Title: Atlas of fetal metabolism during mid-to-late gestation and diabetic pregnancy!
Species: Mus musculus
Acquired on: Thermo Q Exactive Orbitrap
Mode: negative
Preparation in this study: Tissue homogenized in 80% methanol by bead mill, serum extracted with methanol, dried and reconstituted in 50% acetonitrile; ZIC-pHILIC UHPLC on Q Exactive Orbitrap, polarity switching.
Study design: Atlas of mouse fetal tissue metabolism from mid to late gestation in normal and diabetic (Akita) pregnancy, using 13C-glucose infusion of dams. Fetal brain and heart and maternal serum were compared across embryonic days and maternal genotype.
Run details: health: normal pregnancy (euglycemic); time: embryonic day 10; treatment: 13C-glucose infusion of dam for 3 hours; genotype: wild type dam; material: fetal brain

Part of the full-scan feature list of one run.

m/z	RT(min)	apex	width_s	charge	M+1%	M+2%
256.0851	6.31	1.7e4	16	-	-	-
184.9682	6.31	1.6e4	26	-	-	-
135.0390	6.31	1.5e4	23	-	-	-
351.1396	6.31	1.5e4	13	-	-	-
100.0025	6.31	1.3e4	29	-	-	-
232.0929	6.31	1.3e4	26	-	-	-
258.0740	6.31	1.2e4	16	-	-	-
169.0858	6.31	1.0e4	23	-	-	-
410.1769	6.36	1.9e5	13	1	16	-
141.0155	6.36	1.4e5	26	-	-	-
362.1018	6.36	1.2e5	19	1	16	-
245.1134	6.36	1.0e5	23	-	-	-
185.0055	6.36	9.7e4	26	-	-	-
406.1819	6.36	6.4e4	19	-	-	-
211.0383	6.36	4.4e4	26	-	-	-
224.9982	6.36	4.2e4	26	-	-	-
383.1128	6.36	3.9e4	20	-	-	-
218.0660	6.36	3.9e4	23	-	-	-
135.0103	6.36	3.7e4	26	-	-	-
304.1006	6.36	3.2e4	26	-	-	-
474.2076	6.36	3.1e4	16	-	-	-
155.9924	6.36	3.0e4	36	-	-	-
158.0446	6.36	2.8e4	23	-	-	-
134.9882	6.36	2.5e4	23	-	-	-
420.0251	6.36	1.9e4	19	-	-	-
418.0274	6.36	1.8e4	16	-	-	-
224.0554	6.36	1.8e4	19	-	-	-
174.9910	6.36	1.8e4	19	-	-	-
246.9804	6.36	1.7e4	19	-	-	-
97.0256	6.36	1.7e4	19	-	-	-
283.0290	6.36	1.6e4	29	-	-	-
144.1016	6.36	1.4e4	16	-	-	-
263.0765	6.36	1.1e4	16	-	-	-
111.0185	6.42	1.9e5	23	1	7	25
103.0022	6.42	1.7e5	29	-	-	-
299.0725	6.42	1.1e5	19	-	-	-
133.0129	6.42	1.1e5	35	-	-	-
116.9271	6.42	1.0e5	13	-	-	-
327.0559	6.42	9.6e4	29	1	20	-
428.1030	6.42	6.3e4	23	-	-	-
184.9668	6.42	5.4e4	35	-	-	-
315.0923	6.42	4.2e4	20	-	-	-
195.0738	6.42	3.7e4	16	-	-	-
292.0682	6.42	2.6e4	20	-	-	-
290.0602	6.42	2.5e4	16	-	-	-
182.9492	6.42	2.4e4	112	-	-	-
192.0867	6.42	2.2e4	13	-	-	-
134.9597	6.42	2.1e4	96	-	-	-
345.1030	6.42	2.0e4	16	-	-	-
328.9243	6.42	1.8e4	16	-	-	-
198.0374	6.42	1.7e4	39	-	-	-
340.0501	6.42	1.4e4	13	-	-	-
240.9634	6.42	1.0e4	13	-	-	-
182.9549	6.47	8.0e4	48	-	-	-
190.0133	6.47	6.9e4	26	-	-	-
400.1085	6.47	6.2e4	16	-	-	-
482.1265	6.47	6.0e4	13	-	-	-
448.0849	6.47	3.2e4	13	-	-	-
156.9419	6.47	3.1e4	23	-	-	-
94.9900	6.47	3.1e4	85	-	-	-
191.0551	6.47	2.6e4	26	-	-	-
184.9516	6.47	2.5e4	58	-	-	-
123.9006	6.47	2.5e4	180	-	-	-
140.9767	6.47	2.3e4	52	-	-	-
193.0345	6.47	2.2e4	26	-	-	-
390.0968	6.47	2.2e4	16	-	-	-
184.9532	6.47	2.1e4	42	-	-	-
140.9641	6.47	1.8e4	29	-	-	-
355.0511	6.47	1.6e4	13	-	-	-
253.0921	6.47	1.6e4	16	-	-	-
227.1026	6.47	1.5e4	26	-	-	-
308.9943	6.53	2.2e5	23	1	9	-
197.0209	6.53	1.4e5	23	-	-	-
334.9905	6.53	1.1e5	42	1	12	41
303.0574	6.53	8.1e4	16	-	-	-
316.9799	6.53	6.3e4	32	-	-	-
135.0328	6.53	3.6e4	39	-	-	-
157.0104	6.53	3.1e4	13	-	-	-
333.9942	6.53	2.9e4	39	-	-	-
135.0072	6.53	2.0e4	32	-	-	-
323.0780	6.53	1.9e4	16	-	-	-
272.9432	6.58	1.3e5	13	-	-	-
270.9453	6.58	1.3e5	16	-	-	-
182.9367	6.58	9.0e4	42	-	-	-
135.0116	6.58	6.2e4	42	-	-	-
140.9178	6.58	6.0e4	23	-	-	-
403.5544	6.58	5.4e4	19	1	43	-
279.0520	6.58	4.9e4	16	-	-	-
254.6971	6.58	3.9e4	16	-	-	-
94.9693	6.58	2.4e4	36	-	-	-
364.9838	6.58	2.2e4	16	-	-	-
205.0366	6.63	1.3e5	19	-	-	-
411.0813	6.63	1.2e5	26	-	-	-
196.0733	6.63	1.0e5	19	-	-	-
260.9795	6.63	7.4e4	35	-	-	-
142.9158	6.63	5.8e4	19	-	-	-
258.9816	6.63	5.8e4	13	-	-	-
303.0010	6.63	5.2e4	16	-	-	-
808.1167	6.63	5.0e4	16	1	36	-
198.0704	6.63	3.5e4	13	-	-	-
262.9952	6.68	1.6e5	13	-	-	-
260.9972	6.68	1.5e5	13	-	-	-
189.0029	6.68	1.0e5	38	-	-	-
332.8584	6.68	8.7e4	22	-	-	-
330.8604	6.68	7.0e4	22	-	-	-
378.0965	6.68	6.3e4	19	-	-	-
137.0326	6.68	5.6e4	42	-	-	-
253.8830	6.68	5.5e4	13	-	-	-
255.8807	6.68	4.8e4	22	-	-	-
135.0242	6.68	4.0e4	26	-	-	-
406.1278	6.68	2.2e4	19	-	-	-
181.0706	6.74	2.2e5	29	1	13	-
239.0027	6.74	2.0e5	19	-	-	-
201.0757	6.74	1.6e5	19	-	-	-
127.0247	6.74	1.5e5	19	-	-	-
364.8881	6.74	8.0e4	19	-	-	-
96.9643	6.74	7.4e4	25	-	-	-
269.0140	6.74	6.7e4	19	-	-	-
282.1187	6.74	6.5e4	35	-	-	-
238.0063	6.74	5.5e4	13	-	-	-
187.0906	6.74	5.5e4	26	-	-	-
212.0554	6.74	4.1e4	29	-	-	-
320.0763	6.74	3.4e4	13	-	-	-
126.9021	6.74	2.9e4	25	-	-	-
174.0395	6.74	2.8e4	38	-	-	-
161.0554	6.74	2.4e4	13	-	-	-
229.0707	6.74	2.1e4	83	-	-	-
304.0150	6.79	2.2e5	22	-	-	-
96.9780	6.79	2.2e5	19	-	-	-
258.9202	6.79	2.0e5	16	-	-	-
225.0645	6.79	1.9e5	22	-	-	-
96.9425	6.79	1.9e5	16	-	-	-
146.8652	6.79	1.8e5	13	-	-	-
306.0120	6.79	1.8e5	22	-	-	-
138.8739	6.79	1.7e5	16	-	-	-
132.8849	6.79	1.7e5	13	-	-	-
96.9207	6.79	1.6e5	19	-	-	-
287.9109	6.79	1.6e5	22	-	-	-
336.8975	6.79	1.6e5	16	-	-	-
196.0636	6.79	1.6e5	22	-	-	-
136.8761	6.79	1.5e5	16	-	-	-
152.8822	6.79	1.5e5	22	-	-	-
144.8682	6.79	1.5e5	13	-	-	-
276.9309	6.79	1.5e5	16	-	-	-
150.8851	6.79	1.4e5	22	-	-	-
320.0913	6.79	1.3e5	16	-	-	-
220.0572	6.79	1.3e5	19	-	-	-
390.8848	6.79	1.2e5	16	-	-	-
96.9711	6.79	1.1e5	25	-	-	-
348.0863	6.79	1.1e5	22	-	-	-
132.0652	6.79	1.0e5	13	-	-	-
363.9705	6.79	9.7e4	19	-	-	-
284.0483	6.79	9.2e4	16	-	-	-
294.9926	6.79	8.9e4	22	-	-	-
406.9012	6.79	8.9e4	16	-	-	-
361.9736	6.79	8.3e4	19	-	-	-
291.0649	6.79	8.1e4	16	-	-	-
96.9591	6.79	7.6e4	25	-	-	-
108.9005	6.79	7.5e4	22	-	-	-
110.8974	6.79	7.4e4	22	-	-	-
315.9036	6.79	7.3e4	16	-	-	-
98.9388	6.79	6.9e4	16	-	-	-
392.8815	6.79	6.2e4	13	-	-	-
289.9080	6.79	6.1e4	22	-	-	-
208.9656	6.79	6.0e4	22	-	-	-
210.8410	6.79	5.9e4	19	-	-	-
140.8711	6.79	5.7e4	16	-	-	-
268.8004	6.79	5.6e4	19	-	-	-
208.9004	6.79	5.6e4	22	-	-	-
154.8793	6.79	5.5e4	19	-	-	-
363.0218	6.79	5.3e4	16	-	-	-
270.7973	6.79	5.0e4	13	-	-	-
257.9239	6.79	4.9e4	13	-	-	-
96.9628	6.79	4.8e4	19	-	-	-
334.9114	6.79	4.5e4	13	-	-	-
233.9232	6.79	4.2e4	19	-	-	-
178.0708	6.79	4.1e4	26	-	-	-
274.1765	6.79	4.1e4	13	-	-	-
275.9344	6.79	4.0e4	13	-	-	-
290.9050	6.79	4.0e4	19	-	-	-
283.0292	6.79	3.9e4	13	-	-	-
365.9666	6.79	3.9e4	13	-	-	-
308.0091	6.79	3.7e4	22	-	-	-
259.0583	6.79	3.6e4	16	-	-	-
212.8383	6.79	3.4e4	13	-	-	-
191.0660	6.79	3.3e4	13	-	-	-
74.9605	6.79	3.2e4	32	-	-	-
211.0824	6.79	3.1e4	16	-	-	-
168.8564	6.79	2.7e4	13	-	-	-
154.9269	6.79	2.4e4	19	-	-	-
182.9978	6.79	2.1e4	42	-	-	-
195.0093	6.85	2.3e5	16	-	-	-
326.0639	6.85	2.2e5	16	-	-	-
418.1110	6.85	2.1e5	19	-	-	-
198.9530	6.85	2.0e5	16	-	-	-
139.9831	6.85	1.9e5	16	-	-	-
97.9716	6.85	1.9e5	25	-	-	-
176.0552	6.85	1.6e5	16	-	-	-
96.9649	6.85	1.5e5	25	-	-	-
96.9716	6.85	1.4e5	19	-	-	-
212.9272	6.85	1.4e5	22	-	-	-
254.9378	6.85	1.4e5	16	-	-	-
189.0868	6.85	1.3e5	19	-	-	-
211.9724	6.85	1.3e5	13	-	-	-
205.0741	6.85	1.3e5	16	-	-	-
156.0233	6.85	1.3e5	9	-	-	-
218.9397	6.85	1.3e5	19	-	-	-
290.0874	6.85	1.2e5	16	-	-	-
72.0076	6.85	1.2e5	13	-	-	-
74.0233	6.85	1.2e5	16	-	-	-
72.9417	6.85	1.2e5	13	-	-	-
246.0459	6.85	1.1e5	38	-	-	-
188.0916	6.85	1.1e5	19	-	-	-
114.0294	6.85	1.1e5	16	-	-	-
321.0482	6.85	1.1e5	13	-	-	-
229.0820	6.85	1.0e5	35	-	-	-
346.8900	6.85	1.0e5	16	-	-	-
358.1245	6.85	1.0e5	16	-	-	-
220.9369	6.85	8.4e4	22	-	-	-
213.9698	6.85	8.3e4	13	-	-	-
328.0609	6.85	7.3e4	16	-	-	-
420.1076	6.85	6.9e4	19	-	-	-
251.9445	6.85	6.7e4	13	-	-	-
70.9446	6.85	6.6e4	13	-	-	-
165.8360	6.85	6.3e4	13	-	-	-
256.0490	6.85	6.1e4	19	-	-	-
158.0323	6.85	5.9e4	13	-	-	-
163.8388	6.85	5.9e4	16	-	-	-
222.0642	6.85	5.7e4	22	-	-	-
346.0707	6.85	5.5e4	19	-	-	-
242.1026	6.85	4.9e4	25	-	-	-
96.9542	6.85	4.8e4	19	-	-	-
250.0494	6.85	4.7e4	22	-	-	-
197.9564	6.85	4.4e4	16	-	-	-
250.0595	6.85	4.4e4	19	-	-	-
222.0546	6.85	4.4e4	16	-	-	-
246.0192	6.85	4.2e4	29	-	-	-
97.0028	6.85	3.9e4	13	-	-	-
170.1002	6.85	3.7e4	25	-	-	-
421.9288	6.85	3.6e4	16	-	-	-
139.0134	6.85	3.0e4	29	-	-	-
238.9866	6.85	2.9e4	16	-	-	-
243.0977	6.85	2.6e4	16	-	-	-
390.9804	6.85	2.5e4	22	-	-	-
108.9360	6.85	2.3e4	29	-	-	-
96.9790	6.90	2.5e5	22	-	-	-
273.1006	6.90	1.7e5	25	-	-	-
244.0221	6.90	1.5e5	25	-	-	-
132.9529	6.90	1.4e5	25	-	-	-
242.0331	6.90	1.4e5	19	-	-	-
229.0475	6.90	1.2e5	16	-	-	-
247.0397	6.90	1.2e5	22	-	-	-
118.0630	6.90	1.1e5	16	-	-	-
96.9438	6.90	1.1e5	16	-	-	-
344.0743	6.90	1.0e5	13	-	-	-
311.1078	6.90	1.0e5	16	-	-	-
98.9758	6.90	9.1e4	29	-	-	-
178.0053	6.90	9.1e4	13	-	-	-
146.0444	6.90	8.6e4	25	-	-	-
238.9600	6.90	8.5e4	16	-	-	-
236.9621	6.90	8.4e4	19	-	-	-
247.0495	6.90	7.9e4	22	-	-	-
96.9813	6.90	7.5e4	22	-	-	-
318.0113	6.90	6.2e4	13	-	-	-
227.9503	6.90	5.7e4	13	-	-	-
343.0498	6.90	5.6e4	13	-	-	-
96.9560	6.90	5.5e4	32	-	-	-
98.9529	6.90	5.5e4	19	-	-	-
275.0973	6.90	5.3e4	22	-	-	-
300.0011	6.90	5.2e4	13	-	-	-
268.9008	6.90	5.0e4	29	-	-	-
209.0128	6.90	5.0e4	16	-	-	-
98.9401	6.90	4.4e4	16	-	-	-
650.1363	6.90	4.2e4	16	-	-	-
278.0623	6.90	4.0e4	16	-	-	-
229.9471	6.90	3.6e4	13	-	-	-
344.0906	6.90	3.5e4	19	-	-	-
328.1676	6.90	2.8e4	16	-	-	-
148.0319	6.90	2.8e4	44	-	-	-
130.0132	6.90	2.8e4	64	-	-	-
249.0462	6.90	2.5e4	16	-	-	-
160.0237	6.90	2.0e4	105	-	-	-
195.0185	6.95	1.7e5	22	-	-	-
298.0276	6.95	1.6e5	22	-	-	-
161.0077	6.95	1.1e5	28	-	-	-
319.0025	6.95	8.3e4	16	-	-	-
321.0004	6.95	7.9e4	13	-	-	-
184.0602	6.95	7.5e4	233	-	-	-
206.0295	6.95	6.2e4	50	-	-	-
417.1784	6.95	5.9e4	32	-	-	-
172.8288	6.95	5.8e4	44	-	-	-
216.0292	6.95	4.9e4	19	-	-	-
281.0732	6.95	4.7e4	22	-	-	-
216.0500	6.95	4.4e4	22	-	-	-
195.0863	6.95	4.2e4	25	-	-	-
72.9917	6.95	2.9e4	16	-	-	-
88.0026	6.95	2.9e4	41	-	-	-
217.0707	6.95	2.8e4	53	-	-	-
216.0866	6.95	2.7e4	41	-	-	-
350.0297	7.00	2.0e5	16	-	-	-
395.0112	7.00	1.4e5	19	-	-	-
352.0267	7.00	1.3e5	13	-	-	-
189.0756	7.00	1.2e5	25	-	-	-
377.0008	7.00	1.2e5	28	-	-	-
170.8320	7.00	9.7e4	47	-	-	-
253.0088	7.00	8.3e4	13	-	-	-
177.0392	7.00	7.8e4	25	-	-	-
292.0156	7.00	7.6e4	13	-	-	-
201.0699	7.00	7.2e4	19	-	-	-
503.1587	7.00	6.9e4	13	-	-	-
168.8350	7.00	6.2e4	47	-	-	-
369.0150	7.00	6.2e4	13	-	-	-
203.0915	7.00	5.3e4	31	-	-	-
407.9882	7.00	4.9e4	13	-	-	-
322.0941	7.00	4.7e4	13	-	-	-
376.0650	7.00	4.4e4	19	-	-	-
134.8635	7.00	4.1e4	53	-	-	-
394.0146	7.00	4.0e4	13	-	-	-
403.0526	7.00	3.8e4	16	-	-	-
265.0017	7.00	3.2e4	13	-	-	-
233.0294	7.00	2.4e4	16	-	-	-
174.8276	7.00	2.2e4	29	-	-	-
199.8038	7.06	1.9e5	28	-	-	-
195.0794	7.06	1.7e5	19	-	-	-
549.1732	7.06	1.7e5	13	-	-	-
162.8377	7.06	1.7e5	35	-	-	-
160.8406	7.06	1.6e5	35	-	-	-
391.1083	7.06	1.2e5	13	-	-	-
134.8931	7.06	9.8e4	34	-	-	-
399.0938	7.06	9.2e4	16	-	-	-
239.0763	7.06	8.1e4	25	-	-	-
132.8664	7.06	7.8e4	57	-	-	-
71.0124	7.06	7.8e4	53	-	-	-
387.0768	7.06	6.8e4	16	-	-	-
194.9752	7.06	6.4e4	28	-	-	-
214.9955	7.06	6.0e4	34	-	-	-
435.1341	7.06	5.7e4	13	-	-	-
164.8348	7.06	5.4e4	35	-	-	-
195.0123	7.06	5.2e4	12	-	-	-
272.9432	7.06	4.2e4	19	-	-	-
270.9453	7.06	3.8e4	22	-	-	-
136.8902	7.06	3.3e4	19	-	-	-
347.0740	7.06	3.2e4	19	-	-	-
376.0045	7.06	3.1e4	19	-	-	-
186.1126	7.06	2.7e4	230	-	-	-
136.8615	7.06	2.0e4	41	-	-	-
223.0489	7.11	2.5e5	25	-	-	-
217.0386	7.11	2.4e5	22	-	-	-
218.0418	7.11	1.9e5	25	-	-	-
195.1218	7.11	1.4e5	22	-	-	-
159.0648	7.11	1.4e5	28	-	-	-
218.0325	7.11	1.2e5	25	-	-	-
219.0357	7.11	7.9e4	25	-	-	-
220.0388	7.11	6.3e4	22	-	-	-
362.1016	7.11	6.0e4	31	-	-	-
143.0335	7.11	5.9e4	40	-	-	-
205.0703	7.11	5.4e4	28	-	-	-
201.8009	7.11	4.9e4	15	-	-	-
166.0263	7.11	4.1e4	28	-	-	-
245.0768	7.11	3.0e4	19	-	-	-
222.0456	7.11	2.9e4	16	-	-	-
171.0295	7.11	2.8e4	15	-	-	-
181.9647	7.16	1.9e5	15	-	-	-
155.0083	7.16	1.5e5	22	-	-	-
103.9975	7.16	1.4e5	438	-	-	-
231.0977	7.16	1.1e5	22	-	-	-
79.9553	7.16	1.1e5	18	-	-	-
144.0049	7.16	1.1e5	37	-	-	-
226.0475	7.16	1.0e5	18	-	-	-
228.0081	7.16	8.5e4	44	-	-	-
299.1004	7.16	7.1e4	22	-	-	-
282.0506	7.16	5.6e4	15	-	-	-
166.0374	7.16	5.5e4	12	-	-	-
78.9572	7.16	4.6e4	25	-	-	-
124.9994	7.16	3.1e4	15	-	-	-
278.2481	7.16	2.2e4	55	-	-	-
389.1190	7.16	1.8e4	12	-	-	-
506.1230	7.21	1.8e5	15	-	-	-
335.0941	7.21	1.6e5	47	-	-	-
387.1639	7.21	1.3e5	15	-	-	-
205.0341	7.21	1.3e5	25	1	24	26
631.1389	7.21	1.3e5	12	-	-	-
318.0754	7.21	1.1e5	22	-	-	-
187.0599	7.21	8.4e4	34	-	-	-
330.0756	7.21	7.0e4	31	-	-	-
152.9943	7.21	5.5e4	18	-	-	-
404.1121	7.21	5.4e4	18	-	-	-
182.0196	7.21	5.2e4	28	-	-	-
138.0294	7.21	5.2e4	22	-	-	-
302.1001	7.21	3.8e4	15	-	-	-
299.9681	7.21	3.6e4	22	-	-	-
152.0427	7.21	3.6e4	25	-	-	-
386.1453	7.21	2.9e4	12	-	-	-
241.2165	7.21	2.3e4	22	-	-	-
224.0554	7.21	2.2e4	18	-	-	-
279.0761	7.26	2.2e5	40	-	-	-
364.0910	7.26	1.5e5	22	-	-	-
232.0816	7.26	7.0e4	28	-	-	-
343.0807	7.26	6.1e4	40	-	-	-
756.1537	7.26	5.0e4	12	-	-	-
